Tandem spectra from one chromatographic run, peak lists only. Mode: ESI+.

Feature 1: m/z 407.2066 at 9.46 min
133.1013=78.42 157.1014=70.12
209.1336=63.90 255.1376=95.26
269.1540=71.72 297.1484=93.66
315.1593=79.67 329.1749=100.00
357.1693=65.50 375.1799=79.49

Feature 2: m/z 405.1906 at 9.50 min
95.0856=8.84 107.0854=10.33
119.0858=10.72 135.0805=7.62
267.1376=8.69 313.1422=7.62
327.1578=8.64 327.1949=10.36
373.1614=13.78 405.1876=100.00

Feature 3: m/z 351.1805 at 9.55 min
83.0494=61.28 107.0857=38.89
167.0705=48.68 251.1274=48.63
259.1333=47.92 273.1488=48.56
291.1598=39.21 316.1997=45.26
319.1541=46.75 351.1837=100.00

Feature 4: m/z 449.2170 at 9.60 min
95.0856=15.01 107.0855=19.69
109.1014=13.95 119.0857=13.70
121.1011=13.31 131.0856=13.78
133.1009=20.17 187.1122=13.66
417.1898=19.69 449.2206=100.00

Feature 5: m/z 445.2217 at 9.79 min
81.0700=21.11 93.0701=16.80
95.0493=17.09 95.0858=15.98
107.0857=17.72 109.1016=18.59
119.0858=16.52 121.1015=16.71
159.1171=16.56 445.2264=100.00

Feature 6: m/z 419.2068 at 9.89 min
81.0700=11.98 95.0491=11.26
95.0856=11.16 107.0857=15.22
119.0855=11.99 145.1012=15.55
197.1328=13.45 327.1582=11.00
402.2294=19.84 419.2021=100.00

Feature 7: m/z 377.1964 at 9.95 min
81.0702=30.77 95.0858=29.99
107.0854=32.84 145.1011=32.23
285.1488=44.12 299.1645=29.96
317.1751=31.29 345.1714=37.49
345.2041=35.28 377.1937=100.00

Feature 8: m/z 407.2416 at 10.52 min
81.0701=10.52 93.0702=8.03
95.0857=10.07 107.0858=15.75
109.0651=9.64 125.0962=14.73
145.1015=10.28 224.0650=9.99
300.0636=10.63 407.2405=100.00

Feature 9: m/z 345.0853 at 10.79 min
90.0551=7.87 93.0700=3.76
95.0857=6.92 107.0857=4.04
121.1011=5.61 251.1438=4.01
267.1756=3.92 313.1808=9.34
313.2169=5.49 345.0857=100.00

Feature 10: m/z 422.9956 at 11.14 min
81.0702=12.74 95.0859=12.66
109.1014=13.45 111.0802=7.51
119.0857=8.50 123.0805=7.40
127.1118=10.86 218.1982=9.51
236.2096=9.14 422.9964=100.00

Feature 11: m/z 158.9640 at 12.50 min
77.0138=6.72 90.9768=100.00
109.0400=2.37 118.0403=8.81
132.0556=3.16 136.0507=11.87

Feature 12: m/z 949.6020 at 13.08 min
270.9860=14.79 286.9814=2.44
288.9977=4.52 299.1967=3.30
329.0286=20.48 555.2231=4.80
581.2358=22.66 695.3774=24.21
721.4010=2.50 949.6030=100.00

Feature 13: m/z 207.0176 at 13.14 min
115.9642=100.00 116.9721=6.85
133.9748=46.58 148.0870=2.38
156.9909=9.65 165.1137=2.66
165.9912=8.83 184.0019=15.69
207.0182=2.01

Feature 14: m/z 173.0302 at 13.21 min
90.9034=5.98 97.0078=2.85
99.0034=11.01 122.0194=58.35
131.9299=4.61 132.0037=16.10
145.0354=2.51 149.9407=16.99
150.0144=100.00 173.0304=5.01

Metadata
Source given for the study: environmental samples
MS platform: Q Exactive
Method: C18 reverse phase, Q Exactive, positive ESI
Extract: solid phase extraction (PPL), methanol
Material: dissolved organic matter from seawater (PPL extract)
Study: Lab ETNP 2017 and 2018
